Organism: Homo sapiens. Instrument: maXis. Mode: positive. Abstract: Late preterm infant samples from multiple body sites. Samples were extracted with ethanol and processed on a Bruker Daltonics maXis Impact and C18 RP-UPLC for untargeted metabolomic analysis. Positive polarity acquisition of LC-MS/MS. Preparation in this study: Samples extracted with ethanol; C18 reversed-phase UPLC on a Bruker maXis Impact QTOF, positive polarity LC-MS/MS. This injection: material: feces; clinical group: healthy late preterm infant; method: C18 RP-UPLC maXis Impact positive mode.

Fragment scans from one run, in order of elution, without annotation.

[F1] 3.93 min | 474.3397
# M/Z, norm. int.
87.0830, 42
89.0633, 71
133.0909, 97
177.1174, 50
181.0577, 66
197.0168, 63
215.0310, 47
233.0841, 190
241.1378, 133
249.1519, 145
250.1555, 44
261.1154, 68
263.1321, 84
265.0829, 43
265.1457, 192
267.0628, 71
267.1600, 102
271.1149, 45
285.0738, 75
295.0573, 83
299.1467, 999
300.1506, 222
313.0713, 55
383.1484, 47
472.2821, 60

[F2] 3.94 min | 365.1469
# M/Z, norm. int.
91.0527, 141
95.0553, 105
105.0390, 301
105.0740, 149
107.0878, 125
119.0868, 106
121.1021, 128
125.0638, 121
125.0992, 171
135.0848, 183
147.0862, 143
147.1185, 126
149.0640, 300
160.9939, 126
161.0716, 141
163.0337, 124
163.0766, 109
181.0451, 237
183.1206, 108
197.0185, 129
207.0577, 143
215.0272, 204
233.0804, 175
243.1040, 118
249.1196, 112
251.0860, 293
259.0897, 133
267.0644, 152
277.1077, 153
299.0887, 202
317.0996, 121
347.2087, 106
349.2046, 243
363.1895, 428
363.2276, 624
365.1476, 999

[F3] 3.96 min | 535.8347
# M/Z, norm. int.
87.0459, 101
89.0629, 486
90.0682, 83
102.0710, 329
111.0769, 97
124.0854, 111
133.0898, 999
144.0825, 144
151.0799, 73
155.1019, 186
175.1011, 78
177.1173, 355
181.0535, 217
188.1080, 102
218.1091, 69
233.0794, 69
251.1304, 70
259.0880, 92
265.1243, 117
277.1043, 193
293.1825, 70
295.1630, 97
299.1320, 78
325.1328, 524
335.1899, 78
337.1182, 395
347.1718, 115
365.1323, 92
443.2072, 85
515.2759, 70
533.2981, 196
534.2880, 78

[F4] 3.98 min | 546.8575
# M/Z, norm. int.
89.0623, 110
102.0705, 34
124.0867, 22
133.0896, 159
144.0820, 40
155.1038, 20
177.1167, 58
221.1484, 20
233.0860, 120
335.1905, 27
337.1141, 999
338.1190, 189
545.3010, 41

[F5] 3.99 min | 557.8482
# M/Z, norm. int.
73.0322, 82
87.0479, 95
89.0630, 999
102.0703, 130
124.0844, 102
131.0744, 81
133.0895, 898
134.0914, 82
144.0825, 199
149.0661, 137
151.0430, 176
155.1052, 132
159.1218, 76
165.1057, 88
166.0950, 165
175.0987, 132
177.1171, 359
181.0534, 72
221.1464, 200
233.0870, 112
251.0856, 79
259.0688, 111
259.0967, 233
265.1675, 86
277.1040, 286
337.1119, 130
347.1913, 173
349.1703, 168
351.1866, 106
389.1064, 71
479.2553, 104
554.3265, 80
555.2025, 126
556.2108, 92
556.2747, 74

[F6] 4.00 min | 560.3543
# M/Z, norm. int.
73.0313, 91
80.0589, 144
87.0472, 95
89.0623, 660
102.0710, 213
124.0844, 185
133.0896, 999
134.0932, 75
144.0801, 75
149.0636, 116
151.0410, 93
155.1077, 109
168.1139, 47
175.1002, 61
177.1170, 420
181.0570, 66
190.1288, 48
221.1431, 97
222.0620, 46
233.0840, 111
243.0982, 57
249.1531, 190
267.0668, 52
321.1396, 51
335.1899, 64
337.1139, 638
338.1167, 104
349.1734, 108
349.2104, 58
351.1840, 83
365.1603, 55
462.2870, 76
545.2860, 67
557.3126, 137
557.8199, 135
558.3274, 57

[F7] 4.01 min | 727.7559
# M/Z, norm. int.
86.0997, 149
120.0848, 204
136.0792, 69
142.1277, 69
173.0591, 40
187.1496, 999
188.1534, 97
189.1564, 38
205.1017, 41
215.1468, 254
230.0830, 232
242.1583, 44
249.1659, 67
262.1255, 45
293.1213, 89
330.1734, 83
331.1452, 41
349.1589, 142
375.2112, 60
377.1549, 194
383.2159, 57
389.2274, 50
399.1871, 42
406.2153, 41
421.1826, 40
426.2094, 38
436.7784, 54
437.2818, 58
462.2509, 48
484.3341, 68
490.2421, 44
534.2687, 37
591.2883, 41
592.8738, 38
725.4240, 53
727.7524, 38

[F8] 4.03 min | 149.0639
# M/Z, norm. int.
77.0411, 196
95.0522, 304
96.0548, 29
105.0381, 999
106.0410, 113
149.0643, 197

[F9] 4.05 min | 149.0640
# M/Z, norm. int.
77.0408, 227
95.0524, 328
96.0559, 30
105.0378, 999
106.0393, 82
149.0617, 87

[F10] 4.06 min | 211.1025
# M/Z, norm. int.
77.0428, 68
95.0527, 117
105.0369, 999
106.0404, 45
149.0641, 495
150.0670, 54

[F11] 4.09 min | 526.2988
# M/Z, norm. int.
382.3208, 241
383.3246, 82
400.3364, 49
428.3280, 999
429.3310, 330
430.3297, 42
446.3382, 149
447.3438, 66
480.2953, 26
523.2301, 45
523.2915, 30
524.2352, 32
524.3033, 31
526.2990, 455

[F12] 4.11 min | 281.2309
# M/Z, norm. int.
105.0371, 41
109.0795, 28
151.1287, 36
152.1347, 133
165.1428, 31
179.0052, 36
197.0204, 29
215.0278, 49
235.2218, 186
236.2268, 40
263.2193, 999
264.2216, 113
265.1500, 31
281.2315, 694

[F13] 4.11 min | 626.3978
# M/Z, norm. int.
80.0582, 30
87.0466, 22
89.0629, 139
102.0710, 43
124.0840, 47
133.0888, 166
146.0979, 26
177.1156, 71
221.1452, 23
337.1175, 24
477.0109, 25
478.0082, 35
479.0040, 28
540.0190, 26
541.0245, 77
542.0305, 24
559.0359, 38
622.0416, 40
623.0502, 999
623.3581, 30
624.0532, 275

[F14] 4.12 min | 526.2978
# M/Z, norm. int.
119.0881, 59
120.0851, 45
123.0477, 49
135.1229, 49
145.0995, 38
149.0633, 59
159.1220, 50
197.0197, 36
227.1359, 38
261.1078, 36
299.1492, 58
337.1088, 50
345.1591, 39
382.3215, 294
383.3257, 82
400.3299, 71
428.2496, 39
428.3275, 999
429.3333, 302
430.3417, 45
446.3418, 201
523.2333, 168
523.3088, 88
524.2272, 131
524.3119, 51
526.3027, 414

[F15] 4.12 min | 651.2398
# M/Z, norm. int.
335.1931, 24
337.1145, 999
338.1186, 201
339.1201, 25
648.3818, 256
648.8878, 134
649.3890, 78

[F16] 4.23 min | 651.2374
# M/Z, norm. int.
335.1917, 124
336.1972, 39
337.1139, 999
338.1172, 210
339.1200, 37

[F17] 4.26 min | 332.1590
# M/Z, norm. int.
105.0366, 270
136.0793, 21
149.0638, 999
150.0674, 81
209.1230, 55

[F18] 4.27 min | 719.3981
# M/Z, norm. int.
84.0478, 23
126.0583, 322
127.0619, 21
138.0585, 103
144.0673, 26
168.0691, 47
186.0806, 105
204.0918, 999
205.0956, 94
462.2767, 28

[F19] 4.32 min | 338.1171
# M/Z, norm. int.
105.0364, 122
119.0857, 51
149.0992, 56
151.1154, 60
215.0274, 67
243.0944, 42
335.1948, 405
336.1950, 999
338.1125, 170

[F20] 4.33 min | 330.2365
# M/Z, norm. int.
105.0358, 251
125.0630, 104
127.1151, 44
149.0637, 999
149.1014, 32
150.0679, 58
163.1186, 27
181.1290, 22
191.1118, 27
209.1229, 218
295.1972, 21

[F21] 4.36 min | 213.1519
# M/Z, norm. int.
77.0413, 102
91.0572, 26
95.0523, 150
105.0367, 999
106.0400, 115
149.0641, 411
150.0675, 57

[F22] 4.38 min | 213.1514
# M/Z, norm. int.
77.0412, 53
95.0510, 114
105.0367, 999
106.0389, 89
119.0880, 25
133.1046, 25
149.0637, 443
150.0675, 55

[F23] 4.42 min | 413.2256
# M/Z, norm. int.
91.0572, 73
93.0729, 55
95.0518, 77
105.0348, 117
105.0717, 57
107.0885, 73
125.0982, 82
127.0785, 89
127.1149, 59
131.0854, 110
135.0832, 119
137.1031, 56
143.1087, 56
149.0641, 91
149.0995, 193
151.1149, 71
167.0745, 52
167.1083, 64
179.0038, 59
181.0529, 76
195.1104, 61
197.0172, 145
199.1410, 66
209.1223, 95
215.0288, 86
227.1312, 51
245.1442, 62
291.1280, 114
296.1066, 148
297.1282, 114
299.1479, 57
313.1104, 57
351.1492, 191
411.2007, 184
411.2618, 58
413.2254, 999

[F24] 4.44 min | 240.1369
# M/Z, norm. int.
77.0413, 30
95.0523, 48
105.0364, 999
106.0399, 106
163.0792, 231
164.0831, 23

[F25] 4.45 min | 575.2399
# M/Z, norm. int.
261.1153, 341
262.1186, 46
335.1914, 46
337.1129, 999
338.1152, 198
339.1185, 33
365.1439, 73
366.1494, 24

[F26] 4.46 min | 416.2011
# M/Z, norm. int.
89.0630, 36
99.0465, 57
105.0358, 126
131.0881, 21
145.0534, 40
149.0629, 999
150.0660, 98
151.0729, 20
189.0795, 23
193.0909, 50
233.1061, 36
414.3458, 244

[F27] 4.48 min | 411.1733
# M/Z, norm. int.
97.1050, 109
107.0893, 170
109.0688, 123
125.1005, 141
127.1154, 121
131.0894, 233
133.1044, 117
135.0816, 137
139.1141, 122
147.0821, 166
149.0638, 163
149.1003, 786
150.1026, 105
163.1166, 175
165.0965, 121
185.1328, 112
209.1226, 157
224.1741, 102
226.1851, 344
231.1029, 191
238.1812, 125
253.1996, 96
257.0495, 118
291.1266, 466
292.1346, 148
338.2393, 626
351.1507, 756
392.2909, 140
409.2314, 425
409.2675, 403
409.3166, 241
411.1724, 999

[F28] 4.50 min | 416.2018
# M/Z, norm. int.
105.0363, 593
125.0983, 67
133.1046, 61
135.0878, 92
137.1000, 77
149.0343, 64
149.0633, 999
150.0664, 118
159.0833, 75
159.1214, 81
160.9944, 68
163.0809, 61
165.0957, 88
179.0065, 84
184.1715, 73
189.1142, 85
191.0657, 67
193.0927, 85
195.1116, 60
197.0163, 357
209.0726, 155
215.0274, 406
216.0330, 73
258.1068, 264
267.0624, 85
272.1821, 58
277.0968, 55
285.0704, 75
295.0925, 289
296.1067, 904
297.1079, 216
313.1069, 260
314.1086, 78
399.1175, 166
414.2779, 72
414.3453, 639

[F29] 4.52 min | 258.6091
# M/Z, norm. int.
77.0416, 30
95.0516, 57
105.0363, 999
106.0399, 101
112.9942, 20
133.0214, 25
160.9947, 99
163.0792, 348
164.0823, 33
179.0061, 224
193.0219, 33
197.0170, 406
198.0213, 40
211.0341, 32
215.0278, 549
216.0311, 49
229.0438, 25
233.0383, 26

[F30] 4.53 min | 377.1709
# M/Z, norm. int.
105.0363, 264
106.0394, 25
160.9950, 52
163.0801, 32
179.0051, 122
191.0638, 61
197.0170, 196
209.0745, 72
215.0278, 335
216.0309, 31
233.0368, 27
249.1074, 31
255.0608, 26
258.1075, 999
259.1112, 50
267.1181, 21
277.0829, 22
295.0924, 157
313.1034, 218
314.1068, 34

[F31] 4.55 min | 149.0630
# M/Z, norm. int.
77.0418, 282
95.0520, 356
96.0543, 51
105.0377, 999
106.0398, 80
149.0637, 141

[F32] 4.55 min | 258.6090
# M/Z, norm. int.
77.0400, 30
95.0517, 49
105.0362, 999
106.0396, 97
133.0202, 26
151.0303, 21
160.9944, 99
163.0791, 400
164.0825, 43
179.0055, 214
193.0201, 24
197.0164, 326
198.0210, 41
209.0771, 21
211.0303, 39
215.0276, 543
216.0315, 52
229.0461, 22
233.0392, 31

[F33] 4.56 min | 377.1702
# M/Z, norm. int.
105.0362, 321
106.0401, 50
125.0624, 22
133.0209, 30
135.0848, 23
149.0633, 53
151.0294, 32
151.1152, 25
160.9948, 56
163.0773, 31
173.0499, 29
177.0712, 21
179.0048, 153
189.0488, 21
191.0642, 69
197.0163, 350
197.0881, 82
198.0211, 37
206.0930, 31
209.0746, 141
215.0276, 611
216.0300, 51
233.0350, 29
237.0470, 20
249.1051, 21
255.0594, 32
258.1081, 999
259.1104, 59
277.0834, 49
295.0910, 233
296.0965, 39
313.1028, 270
314.1060, 40
375.1868, 57
375.2263, 28

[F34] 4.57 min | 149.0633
# M/Z, norm. int.
77.0405, 246
95.0527, 218
105.0374, 999
106.0420, 84
149.0628, 127

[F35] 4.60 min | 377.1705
# M/Z, norm. int.
105.0358, 242
145.0739, 92
154.0788, 31
160.9949, 99
163.0783, 32
166.0607, 21
173.0522, 38
179.0058, 242
189.0471, 27
191.0636, 100
197.0167, 429
197.0881, 227
198.0199, 28
206.0932, 142
207.0579, 32
209.0733, 112
215.0276, 677
216.0306, 58
233.0381, 51
237.0487, 30
255.0596, 43
258.1075, 999
259.1103, 49
277.0808, 101
289.1390, 22
295.0921, 495
296.0948, 69
313.1029, 279
314.1067, 40
319.0554, 26

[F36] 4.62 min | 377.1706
# M/Z, norm. int.
59.0535, 25
105.0357, 339
106.0385, 37
145.0728, 100
151.0329, 21
154.0777, 26
157.0560, 26
160.9944, 113
163.0783, 110
171.0373, 21
173.0525, 48
179.0052, 278
189.0463, 25
191.0631, 109
197.0168, 515
197.0878, 242
198.0193, 22
206.0923, 142
207.0591, 39
209.0735, 132
215.0270, 783
216.0314, 62
233.0387, 45
237.0484, 41
255.0590, 54
258.1070, 999
259.1111, 50
277.0809, 116
289.1390, 27
295.0917, 519
296.0960, 99
313.1016, 295
314.1061, 44
319.0591, 33

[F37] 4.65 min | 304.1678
# M/Z, norm. int.
71.0889, 48
79.0554, 57
81.0725, 58
105.0359, 364
105.0742, 60
149.0654, 69
160.9930, 137
163.0779, 51
179.0060, 422
189.0486, 87
191.0610, 232
195.0714, 52
197.0154, 525
198.0199, 62
207.0611, 74
209.0766, 55
213.0842, 124
215.0273, 999
216.0263, 64
217.0812, 48
229.0807, 81
231.0952, 223
233.0376, 101
243.0966, 82
247.0888, 451
249.0976, 49
251.1008, 139
253.1156, 73
257.1127, 108
261.1029, 61
263.1276, 54
269.1098, 490
271.1292, 182
273.1045, 61
287.1233, 586
295.0951, 97

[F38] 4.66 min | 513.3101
# M/Z, norm. int.
83.0890, 68
85.0301, 90
95.0851, 70
105.0357, 51
109.1021, 61
125.1001, 61
130.0877, 53
133.1021, 75
147.0828, 52
147.1177, 126
149.1340, 49
159.1188, 68
161.1353, 72
163.0789, 66
163.1155, 49
179.1120, 71
189.1697, 73
247.0905, 77
261.1151, 221
267.1627, 51
269.1089, 86
275.1631, 52
277.2243, 54
287.1235, 91
333.2098, 83
351.1922, 117
369.1535, 63
369.2031, 585
370.2048, 80
387.2121, 999
388.2164, 191
426.2733, 52
511.2316, 87
511.2606, 101
511.3010, 86
513.3094, 481

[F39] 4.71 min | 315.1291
# M/Z, norm. int.
105.0359, 382
106.0395, 27
109.1031, 32
149.0627, 999
150.0649, 108

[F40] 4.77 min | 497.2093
# M/Z, norm. int.
117.0724, 73
131.0889, 21
175.1147, 80
235.1379, 23
257.1177, 28
259.0988, 999
260.1031, 128
261.1144, 774
262.1168, 80
317.1415, 84
377.1647, 135
378.1673, 32
437.1865, 165
438.1902, 54
497.2090, 209
